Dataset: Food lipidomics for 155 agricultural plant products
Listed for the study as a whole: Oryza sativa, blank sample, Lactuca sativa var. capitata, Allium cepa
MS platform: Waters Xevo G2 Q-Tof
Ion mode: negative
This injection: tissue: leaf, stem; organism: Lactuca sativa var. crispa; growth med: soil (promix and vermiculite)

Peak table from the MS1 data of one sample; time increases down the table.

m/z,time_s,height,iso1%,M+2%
915.723,425,5.9e2,-,-
691.418,425,2.7e2,-,-
1035.804,425,2.7e2,-,-
696.478,425,5.6e2,-,-
870.627,425,3.3e2,-,-
142.884,425,3.1e2,-,-
939.529,425,2.0e2,-,-
868.604,425,1.9e2,-,-
201.955,425,1.6e2,-,-
672.468,425,7.1e2,-,-
158.978,425,5.9e2,-,-
197.809,425,4.0e2,-,-
793.621,425,3.1e2,-,-
814.571,425,2.5e2,-,-
187.943,425,2.1e2,-,-
1444.917,426,5.5e2,-,-
795.627,426,4.5e2,-,-
684.603,426,1.8e2,-,-
1449.939,426,3.3e2,-,-
699.500,426,2.0e2,-,-
324.716,426,4.1e2,-,-
574.528,426,3.6e2,-,-
753.411,426,2.0e2,-,-
918.715,426,1.7e2,-,-
130.040,427,1.9e2,-,-
691.429,427,3.6e2,-,-
937.535,427,3.6e2,-,-
672.575,427,3.1e2,-,-
794.626,427,5.4e2,-,-
148.055,428,3.0e2,-,-
680.552,428,2.8e2,-,-
698.488,428,1.8e2,-,-
672.477,428,7.0e2,-,-
795.634,428,5.7e2,-,-
843.598,428,2.6e2,-,-
1443.931,428,4.4e2,-,-
674.483,428,1.6e2,-,-
794.615,428,3.6e2,-,-
682.604,428,3.5e2,-,-
791.414,428,2.8e2,-,-
139.009,428,2.7e2,-,-
187.940,429,2.5e2,-,-
769.433,429,2.5e2,-,-
842.588,429,4.3e2,-,-
952.519,429,3.4e2,-,-
199.803,429,2.0e2,-,-
938.529,429,7.2e2,65,-
696.469,429,6.3e2,-,-
870.609,429,4.3e2,-,-
320.712,429,2.0e2,-,-
562.531,430,6.3e2,33,-
197.806,430,3.3e2,-,-
927.729,430,2.1e2,-,-
187.943,430,2.2e2,-,-
158.974,430,6.0e2,-,-
123.055,431,2.1e2,-,-
843.598,431,2.2e2,-,-
673.478,431,4.6e2,-,-
1422.956,431,1.8e2,-,-
159.976,432,1.7e2,-,-
144.882,432,4.0e2,-,-
937.534,432,5.5e2,-,-
691.441,432,3.1e2,-,-
1061.826,432,2.8e2,-,-
939.535,432,1.8e2,-,-
842.596,432,1.8e2,-,-
1449.970,433,4.0e2,-,-
562.522,433,6.4e2,-,-
699.506,433,2.5e2,-,-
734.471,433,2.4e2,-,-
694.443,434,6.0e2,-,-
818.597,434,3.1e2,-,-
142.880,434,2.6e2,-,-
731.422,434,3.0e2,-,-
756.433,434,3.0e2,-,-
739.446,434,2.1e2,-,-
100.926,434,3.1e2,-,-
938.532,434,3.0e2,-,-
320.715,434,2.0e2,-,-
697.483,434,6.2e2,-,-
1444.945,434,2.4e2,-,-
322.722,434,2.4e2,-,-
187.943,434,1.8e2,-,-
322.716,435,3.6e2,-,-
106.044,435,1.8e2,-,-
158.977,435,5.3e2,-,-
793.436,435,2.0e2,-,-
941.753,436,2.3e2,-,-
144.883,436,2.0e2,-,-
1421.927,436,2.1e2,-,-
767.421,436,1.8e2,-,-
101.932,436,1.7e2,-,-
670.454,437,3.4e2,-,-
197.807,437,2.6e2,-,-
137.011,437,2.6e2,-,-
124.051,437,2.2e2,-,-
942.741,437,2.5e2,-,-
182.838,437,2.8e2,-,-
691.436,437,2.8e2,-,-
562.534,437,5.4e2,-,-
535.530,437,1.8e2,-,-
769.425,438,2.2e2,-,-
1445.948,438,5.6e2,-,-
109.038,438,5.1e2,-,-
694.452,438,5.1e2,-,-
692.426,438,2.7e2,-,-
793.429,438,3.9e2,-,-
698.490,438,3.7e2,-,-
101.935,438,2.7e2,-,-
1444.934,438,1.7e2,-,-
938.536,439,2.8e2,-,-
144.884,439,2.8e2,-,-
756.462,439,1.7e2,-,-
130.041,440,1.8e2,-,-
697.477,440,6.4e2,39,-
699.489,440,2.6e2,-,-
124.052,440,1.7e2,-,-
195.814,440,2.0e2,-,-
881.672,440,1.8e2,-,-
1448.965,440,4.7e2,63,-
674.479,440,4.0e2,-,-
697.489,440,3.5e2,-,-
231.935,440,2.1e2,-,-
107.023,440,2.1e2,-,-
694.452,441,3.4e2,-,-
106.043,441,1.9e2,-,-
891.707,441,4.1e2,-,-
134.036,442,2.2e2,-,-
534.526,442,4.6e2,-,-
847.714,442,1.9e2,-,-
870.616,442,3.6e2,-,-
562.533,442,3.4e2,-,-
734.448,442,2.9e2,-,-
137.007,443,2.5e2,-,-
929.752,443,4.4e2,-,-
125.035,443,3.8e2,-,-
842.594,443,3.2e2,-,-
698.488,443,2.2e2,-,-
673.486,443,2.2e2,-,-
802.570,443,1.7e2,-,-
670.449,444,5.8e2,-,-
942.756,444,3.5e2,39,-
930.742,444,1.8e2,-,-
142.885,444,1.6e2,-,-
187.942,444,3.3e2,-,-
842.583,444,2.6e2,-,-
699.508,444,1.9e2,-,-
138.031,444,1.8e2,-,-
113.001,444,1.7e2,-,-
694.453,444,5.6e2,-,-
199.806,444,2.5e2,-,-
942.748,445,5.2e2,-,-
955.753,445,3.8e2,-,-
941.748,445,5.3e2,-,-
932.711,445,1.8e2,-,-
134.037,446,2.7e2,-,-
562.523,446,2.3e2,-,-
673.475,446,2.3e2,-,-
136.052,446,1.8e2,-,-
793.449,446,1.7e2,-,-
697.475,446,6.6e2,-,-
710.652,446,5.5e2,-,-
158.979,446,3.3e2,-,-
691.427,446,3.2e2,-,-
1448.980,446,2.9e2,92,-
322.711,446,2.5e2,-,-
627.569,447,6.6e2,-,-
106.042,447,3.0e2,-,-
699.605,447,4.7e2,40,-
791.418,447,2.0e2,-,-
769.433,447,2.4e2,-,-
124.052,448,4.3e2,-,-
938.539,448,3.6e2,-,-
123.058,448,3.0e2,-,-
561.537,448,4.6e2,-,-
127.050,448,3.0e2,-,-
756.437,448,3.2e2,-,-
144.885,448,4.5e2,-,-
945.747,448,3.0e2,-,-
971.773,449,3.8e2,45,-
732.445,449,2.8e2,-,-
1445.932,449,2.2e2,-,-
939.539,449,1.9e2,-,-
698.480,449,2.4e2,-,-
1446.947,449,4.0e2,99,-
673.488,449,3.4e2,-,-
970.795,449,2.5e2,-,-
106.045,450,2.5e2,-,-
699.600,450,4.7e2,-,-
197.810,450,4.0e2,-,-
157.939,450,2.2e2,-,-
944.775,450,6.3e2,-,-
123.055,450,3.4e2,-,-
219.847,450,3.1e2,-,-
960.735,450,2.2e2,-,-
148.049,450,1.9e2,-,-
561.521,451,4.1e2,-,-
673.464,451,2.8e2,-,-
946.750,451,2.4e2,-,-
732.435,451,1.8e2,-,-
937.537,451,3.2e2,-,-
1448.979,451,2.8e2,-,-
972.746,451,1.9e2,-,-
1115.851,451,1.9e2,-,-
970.772,451,4.9e2,-,-
945.733,451,3.2e2,-,-
602.572,451,2.3e2,-,-
960.761,452,4.4e2,-,-
187.942,452,3.8e2,-,-
197.803,452,3.8e2,-,-
769.433,452,2.7e2,-,-
1447.966,452,4.0e2,-,-
195.812,452,3.4e2,-,-
107.027,452,1.8e2,-,-
106.040,452,2.4e2,-,-
961.742,452,2.4e2,-,-
933.730,452,3.6e2,61,96
320.721,452,2.3e2,-,-
561.531,453,1.9e2,-,-
231.931,453,1.8e2,-,-
870.637,453,3.4e2,-,-
199.805,453,2.2e2,-,-
1443.953,453,1.8e2,-,-
137.036,453,1.8e2,-,-
756.454,453,3.1e2,-,-
130.043,453,2.0e2,-,-
758.458,453,1.7e2,-,-
602.559,453,2.7e2,-,-
142.881,454,4.6e2,-,-
121.041,454,1.8e2,-,-
868.594,454,1.7e2,-,-
952.519,454,3.8e2,-,-
793.417,454,4.1e2,-,-
148.051,454,2.7e2,-,-
956.766,454,6.1e2,44,-
937.534,454,4.9e2,-,-
673.584,455,5.9e2,-,-
945.751,455,4.5e2,-,-
1449.970,455,4.2e2,-,-
1092.882,455,2.6e2,-,-
673.597,455,3.4e2,-,-
791.415,455,2.6e2,-,-
670.456,455,3.6e2,-,-
698.475,455,3.0e2,-,-
972.757,455,2.6e2,-,-
758.468,455,2.1e2,-,-
137.008,455,1.9e2,-,-
1448.938,455,6.4e2,-,-
320.715,455,1.9e2,-,-
1443.936,455,1.7e2,-,-
842.594,456,3.9e2,-,-
124.048,456,2.7e2,-,-
602.559,456,1.6e2,-,-
672.472,456,6.2e2,-,-
842.582,456,3.2e2,-,-
123.056,456,1.7e2,-,-
1447.949,456,3.1e2,-,-
952.520,456,2.7e2,-,-
106.041,456,2.6e2,-,-
144.881,457,3.7e2,-,-
956.771,457,4.7e2,-,-
187.941,457,1.9e2,-,-
754.431,457,1.8e2,-,-
756.444,457,2.0e2,-,-
100.936,458,5.8e2,-,-
870.612,458,3.9e2,-,-
937.538,458,3.2e2,-,-
1447.981,458,3.0e2,-,-
938.532,458,4.3e2,-,-
722.458,458,1.7e2,-,-
136.055,459,2.9e2,-,-
670.448,459,2.8e2,-,-
957.761,459,2.2e2,-,-
673.482,459,4.9e2,-,-
226.899,459,3.5e2,-,-
1443.905,459,2.7e2,-,-
793.440,459,1.7e2,-,-
791.412,459,4.5e2,-,-
180.844,459,4.4e2,-,-
1445.936,459,3.4e2,63,-
221.843,459,1.7e2,-,-
691.434,459,5.5e2,-,-
109.044,460,5.5e2,-,-
219.846,460,2.4e2,-,-
195.812,460,3.4e2,-,-
148.050,460,1.9e2,-,-
320.714,460,1.6e2,-,-
699.483,461,1.8e2,-,-
969.763,461,6.6e2,-,-
144.883,461,3.7e2,-,-
842.581,461,3.3e2,-,-
670.461,461,3.1e2,-,-
731.430,461,1.7e2,-,-
969.776,462,5.7e2,-,-
324.715,462,1.7e2,-,-
692.448,462,1.8e2,-,-
694.460,462,4.5e2,-,-
137.008,462,2.2e2,-,-
106.041,463,2.1e2,-,-
199.810,463,1.6e2,-,-
793.431,463,3.0e2,-,-
956.764,463,1.8e2,-,-
970.761,463,3.0e2,-,-
691.431,464,4.6e2,-,-
842.597,464,3.1e2,-,-
139.008,464,2.3e2,-,-
870.623,464,4.2e2,-,-
110.042,464,1.7e2,-,-
181.940,465,2.5e2,-,-
670.449,465,4.4e2,-,-
199.802,465,2.2e2,-,-
1103.876,465,4.1e2,-,-
769.431,465,3.2e2,-,-
102.931,465,2.2e2,-,-
136.050,466,1.9e2,-,-
975.811,466,2.4e2,-,-
139.051,466,1.9e2,-,-
124.053,467,2.4e2,-,-
694.446,467,5.0e2,-,-
951.523,467,2.4e2,-,-
691.423,467,2.2e2,-,-
937.535,467,5.8e2,-,-
142.882,467,4.0e2,-,-
320.710,467,4.0e2,-,-
322.716,467,2.4e2,-,-
769.445,467,1.9e2,-,-
959.762,468,1.7e2,-,-
697.641,468,1.9e2,-,-
158.977,468,4.8e2,-,-
957.785,468,3.0e2,-,-
699.494,469,2.4e2,-,-
137.008,469,1.9e2,-,-
1021.827,469,2.9e2,-,-
975.810,469,2.7e2,-,-
1446.990,469,2.4e2,-,-
201.958,469,1.7e2,-,-
937.545,469,6.3e2,-,-
793.439,469,3.3e2,-,-
106.040,469,3.3e2,-,-
698.478,470,3.3e2,-,-
947.745,470,2.1e2,-,-
199.808,470,1.9e2,-,-
224.897,470,1.9e2,-,-
870.615,470,2.4e2,-,-
957.772,471,6.8e2,52,-
320.720,471,3.0e2,-,-
969.776,471,6.6e2,-,-
694.457,471,4.5e2,-,-
197.807,471,3.7e2,-,-
144.882,471,3.4e2,-,-
751.617,471,1.7e2,-,-
729.411,471,3.9e2,-,-
959.757,471,3.1e2,59,-
938.540,471,2.0e2,-,-
673.474,472,3.2e2,-,-
182.837,472,2.3e2,-,-
984.783,472,2.1e2,-,-
670.447,472,3.1e2,-,-
791.426,472,2.2e2,-,-
842.598,473,2.9e2,-,-
970.780,473,5.0e2,-,-
691.438,473,3.3e2,-,-
673.486,473,3.1e2,-,-
142.886,473,1.8e2,-,-
961.737,473,1.7e2,-,-
937.527,473,3.4e2,-,-
226.902,473,3.0e2,-,-
322.717,473,2.7e2,-,-
187.944,474,2.3e2,-,-
123.057,474,2.4e2,-,-
485.282,474,1.8e2,-,-
870.616,474,2.4e2,-,-
697.472,475,4.0e2,-,-
756.429,475,2.8e2,-,-
110.041,475,2.0e2,-,-
691.452,475,2.0e2,-,-
106.041,475,1.9e2,-,-
984.792,475,5.2e2,-,-
320.714,475,2.6e2,-,-
1117.882,476,6.2e2,78,-
698.488,476,3.0e2,-,-
1445.946,476,2.1e2,-,-
691.438,476,3.7e2,-,-
984.808,476,3.1e2,-,-
144.880,476,2.8e2,-,-
195.812,476,3.6e2,-,-
485.285,476,1.8e2,-,-
697.476,477,6.1e2,-,-
983.787,477,5.5e2,-,-
988.791,477,2.5e2,-,-
962.765,477,3.9e2,-,-
125.031,477,2.0e2,-,-
842.602,477,1.7e2,-,-
674.484,478,2.3e2,-,-
756.440,478,2.0e2,-,-
158.975,478,4.9e2,-,-
961.769,478,5.4e2,-,-
963.764,478,4.2e2,-,-
670.461,478,3.5e2,-,-
793.437,479,3.8e2,-,-
